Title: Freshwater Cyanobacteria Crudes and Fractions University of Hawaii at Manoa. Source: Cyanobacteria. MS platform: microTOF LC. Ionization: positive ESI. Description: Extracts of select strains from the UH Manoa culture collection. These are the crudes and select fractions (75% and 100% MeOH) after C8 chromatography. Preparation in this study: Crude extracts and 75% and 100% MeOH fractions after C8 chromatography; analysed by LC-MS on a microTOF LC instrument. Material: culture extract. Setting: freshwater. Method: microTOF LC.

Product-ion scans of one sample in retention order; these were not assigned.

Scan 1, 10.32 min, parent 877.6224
144.0898;2.4
221.0827;2.0
231.0986;2.3
255.1145;1.9
256.1235;2.4
259.0944;2.4
276.1556;1.9
288.1436;3.3
317.1887;3.0
323.1031;3.3
384.3140;1.9
478.3151;2.2
503.2241;3.0
521.2134;4.0
590.4635;2.2
593.2705;2.2
594.2491;2.1
596.1931;2.2
598.2339;2.4
607.4633;2.8
612.4432;2.1
860.5853;2.4
871.5387;2.2
874.0718;2.8
874.7584;3.9
875.5854;4.8
876.0611;2.2
877.6261;100.0

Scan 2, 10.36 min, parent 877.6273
217.0958;2.4
263.2008;2.0
292.1585;1.9
295.2064;2.0
316.1451;2.1
323.1083;2.1
374.1349;2.1
412.2726;2.0
450.2972;3.0
478.2036;2.2
487.2793;3.1
490.2529;1.9
535.2404;3.4
540.2457;2.5
541.3575;2.5
568.2565;2.1
581.2444;3.6
582.2363;4.1
594.2493;6.5
595.2585;3.5
598.2339;2.0
791.5142;2.8
848.2109;2.5
874.0514;2.5
874.5831;3.6
875.5717;4.2
875.9668;2.9
877.6299;100.0

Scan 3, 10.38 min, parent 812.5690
135.0981;6.5
136.0928;6.8
150.1238;100.0
151.1256;10.9
210.0766;6.5
249.1023;11.2
279.0879;10.4
297.1043;19.7
305.1681;7.5
381.1712;7.5
445.3734;6.5
456.3232;6.2
469.2408;7.8
488.3071;9.1
516.9006;8.1
533.2485;9.6
539.2830;6.5
587.6632;8.6
665.4444;7.0
786.5490;9.4
801.8907;7.5
806.4371;9.4
808.4923;12.5
808.6924;9.9
809.0369;6.5
809.2062;18.7
809.5710;17.4
810.5770;7.5

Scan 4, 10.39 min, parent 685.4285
151.1295;3.1
198.0844;2.5
234.1807;2.9
261.1571;4.0
290.1463;2.6
293.1728;2.5
344.2638;2.4
407.3044;2.4
416.3858;4.2
435.3542;4.4
446.3767;8.9
447.3508;3.5
448.3380;2.9
465.2449;2.5
501.3811;3.0
541.3871;3.7
571.5037;2.6
603.4998;2.3
614.5013;2.6
620.4258;4.0
647.5114;2.9
679.6780;3.1
681.6072;2.9
682.3230;3.2
682.5544;2.4
683.3224;2.6
683.5314;4.6
685.4295;100.0

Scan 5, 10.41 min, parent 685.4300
181.8943;2.9
196.0709;2.9
212.1049;3.5
223.0872;3.6
224.1262;4.2
226.1252;3.5
252.1399;5.6
265.1383;4.7
280.2533;2.9
283.2600;2.9
287.1355;2.9
335.1700;3.3
347.1439;3.8
365.1637;2.8
369.2926;2.6
372.2754;3.2
403.1469;4.2
427.1468;3.1
446.3687;2.9
460.3766;3.1
461.3940;3.1
483.3893;3.1
497.2929;3.1
572.4184;2.8
584.4534;4.2
626.5570;4.2
683.5189;8.6
685.4304;100.0

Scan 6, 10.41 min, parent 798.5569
216.1252;25.7
228.0753;26.7
261.1262;23.8
267.0933;29.7
270.0602;24.7
364.0561;40.6
439.4471;22.8
456.7046;26.7
470.2079;22.8
485.2972;22.8
557.3890;35.6
574.3276;100.0
625.3837;27.7
649.5243;22.8
686.4591;87.1
687.4394;47.5
689.5353;23.8
730.5526;24.7
778.4534;25.7
783.5727;24.7
794.2875;39.6
794.5265;28.7
794.7311;27.7
795.1760;44.5
795.4954;39.6
795.9844;40.6
796.5535;24.7
796.6006;45.6

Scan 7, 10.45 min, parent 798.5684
193.1098;6.7
290.1680;4.2
317.1546;4.7
379.2322;4.7
501.2812;4.5
518.2952;5.9
561.4146;5.9
574.3351;12.7
591.2693;5.5
612.3760;6.7
615.5002;4.1
683.4891;4.1
686.4409;19.7
686.6592;4.1
687.4490;6.6
689.0667;4.9
712.5223;4.1
716.1342;5.0
756.7659;4.9
766.9710;4.2
794.0217;4.7
794.5361;5.2
794.7251;5.2
795.5276;5.8
795.7106;4.7
795.9089;5.8
796.5090;9.2
798.5754;100.0

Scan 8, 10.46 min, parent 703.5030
234.1125;0.8
260.1999;0.9
265.1071;1.0
283.2438;1.2
291.1787;1.2
328.3314;1.0
367.1312;1.4
438.9261;0.9
461.2523;1.0
462.2797;1.1
479.2497;3.8
480.2599;1.8
481.2556;1.0
547.4556;0.9
553.5879;1.0
588.5093;0.9
591.3762;13.8
592.3884;4.0
598.1248;0.9
617.4701;0.9
648.4525;0.9
664.4910;0.9
666.7112;0.9
699.6141;1.3
700.4514;0.9
700.6157;1.6
701.5339;6.5
703.5024;100.0

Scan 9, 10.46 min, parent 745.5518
179.1024;2.0
194.9923;2.0
227.1136;2.2
237.1459;2.3
255.1552;2.6
261.2601;1.9
272.1384;2.0
278.1465;2.6
285.1191;2.3
285.2483;2.0
416.2688;1.9
419.2725;2.1
435.3869;1.8
471.3144;2.0
526.9638;2.0
531.3336;1.9
567.5332;1.8
603.4684;2.6
622.4857;2.0
624.4594;2.0
625.4634;2.0
678.9968;2.6
704.3781;1.9
732.5698;2.0
741.5239;1.9
742.5540;3.5
743.5762;9.8
745.5485;100.0

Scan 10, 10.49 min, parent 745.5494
157.0962;1.4
209.1168;1.5
235.0986;1.4
288.1692;1.3
292.2166;1.5
307.2096;1.3
309.2128;1.3
330.2401;1.6
345.3173;1.3
381.4451;1.6
427.2522;1.3
434.3439;1.2
435.3706;2.1
480.7580;1.1
481.3339;1.8
489.3158;1.3
514.4543;1.7
525.3846;1.5
557.4643;1.3
563.2739;1.9
587.3233;1.1
627.5376;1.3
631.4881;1.1
741.5864;1.1
742.5503;2.4
743.0132;1.6
743.5759;4.7
745.5492;100.0

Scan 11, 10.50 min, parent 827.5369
213.0343;8.2
270.1440;6.8
276.1703;6.6
432.4064;6.2
435.2422;6.8
439.0463;6.2
461.2325;13.8
462.2208;8.6
482.7728;6.4
489.2549;9.1
503.2393;9.1
514.4977;7.0
517.2460;60.1
518.2698;16.9
519.2709;6.4
528.3256;6.4
549.2396;25.3
550.2410;15.0
552.2838;6.8
706.7995;6.4
733.1220;7.4
799.5278;11.3
811.5410;7.8
812.5424;9.1
823.6351;10.1
824.6340;11.3
825.5405;9.3
827.5386;100.0

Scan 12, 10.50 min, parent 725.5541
163.0725;13.4
184.0673;12.1
225.0624;12.1
233.7517;11.7
250.1397;12.1
253.0648;26.4
258.1239;11.7
273.1489;12.1
284.1512;11.3
305.2018;13.0
384.2640;12.1
398.2910;13.4
528.3989;25.1
534.4680;15.1
567.4545;18.8
582.4560;19.7
632.5137;13.0
665.5285;34.3
666.5383;19.7
670.5023;13.8
683.5557;36.4
685.4313;51.0
686.4286;35.6
695.1711;15.1
721.6377;13.8
722.5289;15.1
723.6056;29.7
725.5527;100.0

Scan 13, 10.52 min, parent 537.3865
225.1581;1.4
245.1141;2.0
266.1045;1.5
269.2646;0.9
282.1882;1.2
282.2631;0.9
284.2909;1.2
284.6995;0.9
286.3044;1.5
299.1846;0.9
302.1580;0.8
351.2895;0.8
415.4238;0.7
416.2818;1.3
447.4610;1.9
473.8920;0.9
488.9835;0.8
491.2556;2.2
502.4665;0.9
516.4660;1.1
530.3348;0.8
533.3436;1.3
533.4957;0.7
534.5358;0.7
535.1313;1.2
535.3098;1.8
535.4472;1.3
537.3874;100.0

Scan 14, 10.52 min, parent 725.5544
163.0725;7.9
235.0595;6.1
246.1132;6.1
253.0668;16.1
375.3319;6.6
398.2715;6.6
445.3330;6.1
530.4229;11.6
542.4754;8.8
556.4563;7.3
568.4295;7.7
582.4500;16.3
582.9478;8.6
583.4579;16.1
585.4401;6.3
589.4306;6.3
630.5204;6.3
647.5276;11.1
648.5084;11.1
665.5372;18.6
666.5270;19.5
667.5217;6.3
685.4274;38.1
686.4291;21.8
687.4362;6.3
722.5627;7.0
723.5977;32.6
725.5584;100.0

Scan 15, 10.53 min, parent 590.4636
200.2436;9.7
244.0773;9.4
252.2513;2.8
310.3123;7.2
317.1433;2.5
332.2355;6.6
334.2487;3.8
349.2613;5.6
352.2459;2.8
363.1687;3.1
395.2250;7.2
445.3600;5.0
461.4303;7.2
492.4007;11.0
500.3111;2.5
505.5003;2.5
516.8862;2.8
543.3468;5.0
558.8950;3.4
559.4678;3.4
585.4401;5.0
586.4873;4.7
586.6283;2.2
586.9989;2.8
587.5279;19.8
588.5327;19.1
588.8890;6.3
590.4695;100.0

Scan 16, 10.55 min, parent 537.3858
147.8637;1.3
285.2914;1.3
334.2837;1.1
347.2033;1.3
354.1868;2.5
374.7394;2.6
378.2646;2.5
478.0363;1.3
531.5834;0.8
532.7156;1.8
533.4368;1.5
534.4090;1.8
534.5778;2.8
534.7185;0.9
535.2402;1.5
535.4263;2.5
537.3870;100.0

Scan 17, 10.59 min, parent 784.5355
184.0673;29.7
236.1456;22.8
237.1459;23.8
277.1564;23.8
288.1302;24.8
290.1463;24.8
344.1337;26.7
421.3042;23.8
433.2154;23.8
439.1799;30.7
495.2498;86.1
496.2557;26.7
497.2994;24.8
502.2664;38.6
508.1984;27.7
542.6487;23.8
552.3406;23.8
613.4738;24.8
653.3640;31.7
663.4505;28.7
724.4659;27.7
726.5264;24.8
771.5997;44.6
780.5566;100.0
781.5743;47.5
782.5627;28.7
782.8705;29.7
783.0311;29.7

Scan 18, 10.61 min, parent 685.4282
224.0976;0.7
233.1187;0.6
277.1458;0.5
290.1137;0.7
292.1586;0.7
296.2917;0.6
310.3123;0.7
386.1657;1.5
413.2310;0.7
443.0894;0.9
446.3708;0.7
448.3863;0.8
449.3779;0.6
496.2569;0.8
498.4166;0.8
553.2130;0.7
585.8875;1.0
609.3865;0.5
615.9662;0.6
616.8208;1.1
620.4596;0.6
632.4175;0.7
635.6599;0.9
646.7654;0.6
665.4444;1.2
682.1066;0.9
683.5024;0.7
685.4277;100.0

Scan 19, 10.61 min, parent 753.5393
353.2572;0.5
497.2894;0.8
753.5396;100.0

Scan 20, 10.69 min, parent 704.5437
190.1176;10.7
191.1129;9.7
261.2498;10.1
280.1679;10.4
282.1848;12.7
286.1318;13.0
304.1447;15.3
305.1572;7.8
310.1103;7.5
322.1575;8.1
350.1628;10.1
390.3610;10.1
533.4074;8.8
551.3554;10.1
560.4634;10.7
572.4947;10.4
573.5018;14.3
574.4792;7.8
588.5059;100.0
589.5059;46.4
590.5167;8.8
592.3932;9.1
629.5193;7.8
653.7389;8.8
686.5590;11.4
701.5242;37.7
702.5405;21.4
704.5381;27.9

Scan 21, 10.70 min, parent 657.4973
235.1573;6.1
255.1858;6.1
259.1624;7.6
307.1091;7.0
365.3465;7.9
374.2459;5.8
401.2675;3.8
431.8366;7.3
444.7817;6.7
495.4182;8.8
507.3796;5.0
523.4722;5.6
572.4032;5.6
579.5323;4.7
592.2773;7.0
597.1741;5.3
598.4522;5.3
599.4351;4.1
609.4495;4.7
620.4357;4.7
640.6197;4.1
641.9595;4.1
642.3957;6.7
642.6703;3.8
648.6149;4.4
655.5311;44.7
655.9208;6.1
657.5004;100.0

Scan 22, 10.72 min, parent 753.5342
221.0986;7.6
246.1232;6.7
249.0923;6.7
278.1868;14.0
291.1570;8.6
305.2018;12.7
309.1232;6.5
349.2256;5.9
372.2754;8.6
394.3890;10.5
395.4107;9.2
463.2259;6.2
466.0427;9.4
473.3510;5.9
485.4096;6.7
527.3590;6.7
558.4280;10.2
565.4091;10.5
621.3447;7.3
641.4751;8.4
695.5703;15.6
709.3674;7.8
711.3657;6.7
712.3771;8.1
713.3393;7.8
751.6031;7.8
751.7415;6.5
753.5377;100.0

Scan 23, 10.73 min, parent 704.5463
182.0749;6.9
222.1076;5.6
248.1374;5.6
263.2939;7.8
264.1428;5.6
284.1834;8.1
286.1426;6.4
287.1355;6.1
306.1826;6.6
380.3006;6.6
393.3643;5.6
449.3373;5.1
451.4207;6.6
452.4099;6.6
506.4324;6.1
588.5045;100.0
589.5081;53.4
590.5087;6.6
619.4993;4.9
634.4230;4.7
652.5333;5.4
671.5142;9.6
672.5507;4.9
686.5423;5.9
698.5872;4.9
701.5197;10.5
702.5206;6.9
704.5546;16.4

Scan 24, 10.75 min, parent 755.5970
183.0741;8.8
228.2005;8.5
235.1084;10.2
249.1035;18.0
278.1443;10.6
290.1897;9.5
305.2018;9.5
308.1265;13.0
380.4124;9.9
448.3515;8.5
455.2754;10.6
493.4197;9.2
501.3811;10.9
515.4323;11.6
516.4805;12.3
517.4371;10.2
558.4482;10.2
559.4593;14.8
604.4398;10.9
686.5423;15.5
695.5834;27.1
696.5773;27.5
736.7061;8.8
751.9512;16.6
752.5699;11.6
753.5349;100.0
754.0092;9.2
755.5908;76.4

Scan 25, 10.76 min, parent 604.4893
205.8846;4.6
313.0020;5.2
348.2448;7.5
379.2695;4.6
441.7619;2.9
462.2249;4.6
474.3778;4.3
487.3356;4.9
500.9673;2.0
508.4283;6.7
521.1849;2.3
554.0680;5.5
556.4263;5.5
570.4527;5.2
585.3938;6.4
589.2869;4.3
601.1375;7.8
601.4595;9.6
602.3259;2.6
602.4624;6.4
604.4847;100.0

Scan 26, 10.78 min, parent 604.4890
279.2297;3.7
290.2440;2.9
307.8804;3.6
310.9753;1.2
319.2014;4.7
326.1750;5.0
348.2494;3.1
366.3219;1.4
371.1693;3.6
453.1424;4.0
475.2113;2.0
541.4169;1.4
542.4111;2.8
549.4893;2.8
573.1660;3.9
601.4424;6.2
602.2007;1.2
602.4041;3.3
602.5500;3.6
602.6840;1.4
604.4890;100.0

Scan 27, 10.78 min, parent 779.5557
224.0976;6.9
226.1061;6.7
243.0753;11.6
258.0860;8.3
260.1074;8.3
274.1134;9.3
282.0704;6.7
288.1287;27.6
289.1437;13.8
291.1431;7.6
324.1075;9.7
325.1058;12.4
326.1088;11.9
373.1246;10.4
435.3675;7.8
441.1994;6.4
483.2772;6.9
497.2967;34.2
498.3050;12.1
515.4090;6.2
523.3165;8.8
527.2858;7.1
614.4642;7.1
679.4620;6.9
745.4626;6.7
759.1703;6.4
777.5295;10.9
779.5558;100.0

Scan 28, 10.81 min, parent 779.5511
184.0673;2.3
194.9924;3.4
233.1284;3.0
236.1456;4.0
255.0432;2.3
258.0878;2.6
274.1143;2.6
283.0942;2.3
288.1327;16.2
289.1372;7.1
290.1463;2.5
291.3093;3.4
300.3103;2.9
324.1167;5.4
326.1136;7.7
328.1235;2.3
403.3517;2.7
435.3941;2.9
436.3798;2.9
455.1393;2.6
497.3014;17.1
523.3098;6.9
524.3160;3.5
576.2682;2.8
617.4860;2.4
625.8939;3.7
724.4660;4.3
779.5521;100.0

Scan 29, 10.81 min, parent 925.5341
443.2195;9.2
477.2634;11.7
483.3052;8.2
498.2458;8.5
515.2322;13.4
521.2485;35.6
522.2554;16.2
523.2538;14.4
543.2237;8.5
559.2283;11.4
560.2391;9.9
571.2265;16.4
587.2264;11.2
590.2439;9.5
591.2597;12.4
650.2683;14.7
651.2699;19.4
668.4062;11.9
735.5295;21.1
736.5191;17.4
753.6033;8.7
799.5374;26.9
800.5364;43.0
821.5155;12.9
882.5658;9.2
921.6263;9.5
923.6388;100.0
925.5436;31.8

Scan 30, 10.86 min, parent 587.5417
316.3378;2.7
319.2242;4.1
458.2317;5.1
464.0495;2.9
485.2130;2.7
489.3501;6.3
519.1060;4.4
584.4570;6.3
585.4437;6.1
587.5405;100.0

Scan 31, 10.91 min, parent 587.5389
280.1573;3.6
281.3001;2.0
305.1684;3.0
334.2254;1.7
336.3498;2.5
447.1779;2.3
464.8463;2.3
489.3501;1.9
499.3563;2.5
544.4023;2.5
555.4493;2.6
570.4527;2.0
571.5342;3.0
584.0374;1.2
584.3729;1.3
584.5613;2.6
584.9620;2.6
585.4512;3.2
585.6252;1.4
587.5402;100.0

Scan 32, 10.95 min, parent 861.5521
163.1458;38.9
306.1937;34.4
369.3294;35.5
441.4003;50.0
521.2141;28.9
523.2339;51.1
533.2603;34.4
537.2422;35.5
578.2593;32.2
581.2705;31.1
582.2254;61.1
582.4030;33.3
583.2443;100.0
584.2413;33.3
585.2551;35.5
615.4601;30.0
678.4589;36.7
688.9329;28.9
706.4776;28.9
753.5297;35.5
755.5214;28.9
786.5312;28.9
790.4871;30.0
856.8099;35.5
857.6603;43.3
858.6743;36.7
859.5479;48.9
861.5505;67.8

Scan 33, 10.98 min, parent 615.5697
283.2493;5.2
310.3239;10.2
314.2551;4.6
316.2698;3.6
346.2182;3.9
407.4332;5.6
482.2268;4.6
482.3388;3.9
526.4079;6.6
533.3339;4.6
551.8046;9.5
559.2116;4.6
564.2275;6.9
566.5162;5.2
567.5485;3.9
569.9808;6.9
575.0447;7.9
593.2551;5.9
611.7178;3.3
612.5211;5.2
612.5596;7.9
612.7588;2.6
613.1376;2.3
613.3759;6.9
613.5042;22.0
615.5720;100.0

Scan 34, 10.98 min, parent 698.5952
209.0984;16.8
310.3236;17.8
311.2901;37.4
326.1404;18.7
374.1227;21.5
398.3233;17.8
401.3058;100.0
412.2467;15.9
429.1914;21.5
446.3821;33.6
447.3795;18.7
460.3903;16.8
463.4043;18.7
468.3438;27.1
540.4088;22.4
577.5237;17.8
586.5048;21.5
596.5201;21.5
617.2959;25.2
625.5272;32.7
649.3704;23.4
663.0294;24.3
664.4746;16.8
678.5651;21.5
680.4927;16.8
695.6351;46.7
696.5993;68.2
698.5991;99.0

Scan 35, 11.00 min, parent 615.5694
272.2120;5.2
278.1974;3.8
283.2600;10.9
301.2000;6.6
307.1873;13.4
309.0335;2.2
333.2007;5.2
335.2635;3.0
344.1692;4.1
375.2455;3.8
410.4367;6.0
440.7711;1.9
441.2932;7.6
470.3463;2.7
577.3246;4.9
596.5824;4.6
599.4507;6.6
600.4500;6.0
605.2864;2.2
607.2327;3.0
611.5128;3.3
612.1277;2.2
612.3959;9.0
612.9482;2.2
613.4805;17.8
615.5700;100.0

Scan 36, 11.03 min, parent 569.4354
182.0835;10.8
245.1042;5.4
247.1243;6.8
252.0792;5.1
267.0308;6.2
281.2816;9.1
282.2826;7.6
286.1750;5.7
289.1765;7.9
301.3054;7.4
303.1450;5.4
310.3124;11.9
316.2471;6.5
345.1870;4.8
414.3981;5.9
443.3444;6.5
485.3376;6.8
495.4608;7.1
499.3824;8.2
500.3725;12.5
525.3696;6.5
527.3777;11.3
540.3939;6.8
541.4188;6.5
553.3330;5.1
567.4963;20.4
567.6475;5.9
569.4390;100.0

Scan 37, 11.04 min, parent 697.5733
144.0975;21.1
185.1153;16.4
224.0976;18.0
236.0869;18.8
247.1343;18.0
268.0840;17.2
272.1384;21.9
282.1454;14.8
373.1123;31.2
380.4001;14.1
392.4041;21.1
401.3041;40.6
403.7102;22.7
427.2457;17.2
446.3754;57.0
447.3802;25.0
530.9663;18.0
562.3817;19.5
579.5016;18.0
588.5444;16.4
593.5812;18.8
639.6128;18.0
661.4719;33.6
662.4593;28.9
667.5015;14.8
695.3852;17.2
695.5323;18.0
697.5776;100.0

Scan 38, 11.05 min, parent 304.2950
212.1584;4.8
212.2350;36.7
232.1852;10.8
252.0489;16.3
291.1679;9.0
301.1063;4.8
304.2962;100.0

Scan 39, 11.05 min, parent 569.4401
232.0978;3.6
263.1388;5.7
273.1700;6.7
281.2894;3.4
282.2767;8.5
289.1916;5.1
300.3000;3.0
302.1691;4.4
310.3124;3.0
311.3043;12.9
316.1451;3.4
353.1079;5.7
392.1516;3.8
478.5522;4.6
486.3326;10.9
487.3497;3.4
499.3706;5.9
500.3397;2.6
501.3669;10.9
513.3777;2.8
527.4092;7.9
565.6063;2.6
566.2887;3.2
566.4545;2.8
567.3359;3.8
567.4846;16.2
567.6396;4.2
569.4407;100.0

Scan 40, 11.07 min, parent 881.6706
238.1187;14.5
321.2204;18.4
503.2384;16.7
515.2354;15.8
531.2343;21.1
547.2336;44.3
548.2373;32.0
549.2490;42.1
550.2484;15.8
559.2285;17.1
585.4346;20.2
589.2482;24.1
591.2562;100.0
606.2046;17.5
607.2548;52.2
608.2455;28.5
609.2532;32.4
613.4691;26.8
614.4774;22.4
625.4156;14.5
825.4927;17.5
826.0056;15.8
862.2109;15.8
869.5670;14.9
875.0804;14.9
877.8278;16.7
879.6235;21.1
881.6755;82.0

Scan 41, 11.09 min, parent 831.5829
236.1359;5.4
266.0733;5.2
279.1872;5.7
291.1788;6.3
351.2178;8.0
416.1258;5.9
460.2672;5.7
461.2250;8.5
466.2217;5.7
475.1856;6.7
533.2455;7.2
554.3082;5.2
555.2847;5.4
600.7156;6.7
607.3381;6.5
647.9170;9.6
663.4070;5.2
665.4609;7.8
682.4896;5.9
719.4548;21.7
720.4396;5.4
775.5572;5.9
827.5914;7.6
828.4434;5.7
828.4954;5.4
828.8294;5.2
829.5898;8.7
831.5854;100.0

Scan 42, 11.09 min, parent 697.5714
184.0760;15.1
226.0677;20.2
256.0929;19.3
261.1468;19.3
262.1573;20.2
263.2629;15.1
274.1507;23.5
288.1302;25.2
290.1898;16.0
295.2065;21.9
310.1465;15.1
311.2789;34.4
348.2494;16.8
389.3290;21.0
390.3729;53.8
401.3087;58.8
402.3026;26.9
402.4432;16.8
417.2448;18.5
439.3402;17.7
442.4371;16.0
446.3767;41.2
447.3802;18.5
478.3849;16.0
488.3917;17.7
513.2550;16.8
695.5242;17.7
697.5787;100.0

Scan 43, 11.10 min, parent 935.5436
210.0767;21.6
231.0986;20.9
324.2896;24.6
362.0884;22.4
476.2599;26.9
503.2358;89.6
504.2556;58.2
535.4411;20.9
579.2639;35.8
580.2645;26.9
608.2419;20.9
625.2244;40.3
638.2640;37.3
640.2541;22.4
643.1069;26.1
649.2320;20.9
654.2443;29.9
655.2513;42.5
657.2532;27.6
693.2708;23.1
728.8651;23.9
831.5820;27.6
875.8915;24.6
914.5500;20.9
919.5182;24.6
931.6504;62.0
932.6320;48.5
935.5401;100.0

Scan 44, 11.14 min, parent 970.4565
455.2346;7.5
485.8592;9.1
537.2274;10.8
598.1316;22.7
600.1440;7.3
601.1149;8.4
607.2253;13.0
609.2694;16.8
610.2574;8.4
614.1209;19.9
615.1495;9.9
618.1443;9.1
642.1147;10.8
644.1141;17.9
660.1226;11.0
661.1219;13.7
674.1475;31.6
675.1545;26.9
676.1623;15.9
692.1564;100.0
693.1652;49.0
694.1551;71.7
695.1602;22.3
695.2959;10.4
885.5334;7.5
888.5709;7.9
889.5622;7.9
970.4518;86.3

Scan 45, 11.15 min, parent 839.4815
237.1165;10.3
270.9887;11.6
278.1443;12.0
301.0841;14.2
329.0249;10.7
345.0212;13.7
421.2519;9.9
447.3128;11.6
481.4712;11.6
486.9136;9.4
487.1950;11.2
496.4262;12.0
497.3072;11.2
503.2981;12.4
515.1631;10.3
537.2717;12.0
564.2578;10.3
577.8302;14.2
584.2267;12.4
586.2733;14.6
663.4398;10.3
704.2260;16.3
711.3658;11.6
722.5020;12.4
732.5699;9.9
835.5046;9.9
837.6738;23.6
839.4902;100.0

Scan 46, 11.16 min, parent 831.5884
223.0872;4.0
257.0936;3.9
260.1383;4.6
263.1698;4.1
288.1843;3.6
433.0828;3.4
445.7772;3.9
495.1913;4.0
506.1599;5.0
524.3185;3.3
533.2308;3.9
551.2757;4.3
552.2606;6.2
607.3381;6.7
611.5286;3.4
661.4874;3.4
671.5262;3.3
684.6396;3.4
719.4728;19.5
720.4755;11.2
796.5746;3.4
798.5914;3.3
806.2834;4.7
808.6201;5.9
812.5220;4.4
827.6742;4.4
829.5742;8.7
831.5844;100.0

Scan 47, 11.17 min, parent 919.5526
449.2293;33.6
477.2529;31.9
478.2745;32.8
518.2144;40.3
531.2103;42.8
532.2346;32.8
533.2455;42.0
535.2369;61.3
549.2426;47.9
551.2503;71.4
552.2675;35.3
553.2615;77.3
591.2509;76.5
592.2534;44.5
604.2650;31.9
622.2668;79.0
638.2502;31.9
639.2728;48.7
640.2586;47.0
659.2627;35.3
677.2821;47.9
678.3111;49.6
737.5127;35.3
830.5679;33.6
901.5463;47.9
915.5577;38.7
916.5859;35.3
917.5859;100.0

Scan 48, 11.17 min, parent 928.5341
234.1125;10.2
271.1089;12.4
362.1579;18.7
519.2368;13.1
563.2119;17.3
590.2161;86.9
591.2250;49.8
592.1920;13.8
593.2030;11.0
594.1033;12.7
608.1537;12.7
617.3118;11.0
623.2300;41.3
624.2125;11.7
649.2464;20.1
650.2332;100.0
651.2454;71.4
652.2493;20.5
653.2703;18.0
658.4414;19.8
758.5382;11.3
797.7265;12.0
868.6413;18.0
870.6498;11.0
871.6208;17.7
925.6895;29.7
926.7023;20.8
928.5288;24.4

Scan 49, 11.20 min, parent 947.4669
283.1850;16.4
523.2098;20.9
547.2142;20.4
563.1377;21.3
564.1391;64.9
565.1414;22.7
566.1614;28.9
579.1181;17.8
582.1656;22.7
592.1314;29.3
607.2411;16.4
609.1445;28.9
610.1473;80.0
640.1688;47.1
641.1818;22.7
642.1553;23.6
652.1677;26.7
653.1537;21.8
654.1699;16.4
668.1597;100.0
669.1634;55.1
670.1528;61.8
671.1807;28.9
921.8322;17.8
944.9617;28.9
945.2917;36.0
945.6039;27.6
947.4726;96.0

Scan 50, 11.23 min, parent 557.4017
278.1656;3.1
287.2004;1.8
290.3418;1.7
291.1089;6.4
291.9189;1.2
292.1137;12.5
292.2240;1.4
293.1182;5.5
311.2789;2.0
313.3066;3.8
322.2953;1.3
365.2491;2.6
366.0902;3.5
426.7517;1.5
474.0587;1.9
491.2415;1.3
501.3526;2.9
513.3666;4.7
537.4048;2.4
546.6953;2.0
552.3289;1.3
554.2631;0.9
554.5784;1.7
555.4506;1.7
555.5846;4.0
557.4026;100.0

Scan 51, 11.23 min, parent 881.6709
173.1300;7.9
233.2258;6.9
288.9532;8.9
295.8530;8.4
448.2436;7.2
473.2124;6.7
480.3109;8.9
547.2283;35.1
548.2279;11.9
563.4556;11.1
585.4491;7.4
591.2611;9.9
597.2054;8.9
605.5094;6.9
606.2278;8.9
607.2429;60.0
608.2446;17.8
609.2700;9.1
613.4748;13.6
625.4333;8.9
691.6294;7.9
809.7443;7.4
815.6140;6.7
829.4536;7.4
848.2111;6.7
878.3080;8.4
878.5725;7.4
881.6766;100.0
